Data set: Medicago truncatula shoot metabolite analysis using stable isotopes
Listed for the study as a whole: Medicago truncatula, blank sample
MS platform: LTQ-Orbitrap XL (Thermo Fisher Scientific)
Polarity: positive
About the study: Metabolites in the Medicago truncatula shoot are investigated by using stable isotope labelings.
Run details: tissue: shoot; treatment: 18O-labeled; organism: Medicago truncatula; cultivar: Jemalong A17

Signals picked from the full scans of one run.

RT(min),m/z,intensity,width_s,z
14.92,166.095,1.2e5,11,-
14.92,498.129,1.2e5,7,-
14.95,359.159,6.3e5,9,1
14.95,311.074,4.2e5,10,1
14.95,340.161,1.9e5,9,-
14.95,357.155,1.9e5,9,1
14.95,176.034,1.5e5,9,-
14.95,383.145,1.4e5,9,-
14.95,314.076,1.3e5,9,-
14.95,333.050,1.2e5,9,-
14.95,627.145,1.1e5,9,-
14.95,333.059,1.1e5,9,-
14.98,187.542,5.0e5,9,2
14.98,127.039,4.0e5,9,1
14.98,277.092,3.8e5,9,1
14.98,231.050,3.7e5,9,1
14.98,334.150,3.1e5,7,1
14.98,342.213,2.2e5,9,1
14.98,306.119,1.9e5,7,-
14.98,611.180,1.8e5,9,-
14.98,606.225,1.5e5,7,-
14.98,239.151,1.5e5,7,-
14.98,379.055,1.4e5,10,-
15.04,206.105,4.8e5,5,1
15.04,402.211,2.8e5,9,1
15.04,234.147,2.3e5,7,-
15.07,233.150,1.3e5,9,-
15.07,400.207,1.1e5,9,-
15.10,208.109,5.9e5,9,1
15.10,509.188,4.6e5,9,1
15.10,202.096,4.4e5,11,1
15.10,392.101,2.4e5,9,-
15.10,240.181,2.4e5,9,1
15.10,195.123,2.3e5,11,1
15.10,200.092,1.6e5,9,-
15.10,228.087,1.5e5,7,-
15.10,226.082,1.4e5,9,-
15.10,217.105,1.3e5,9,-
15.13,219.134,1.3e5,9,-
15.13,209.092,1.2e5,11,-
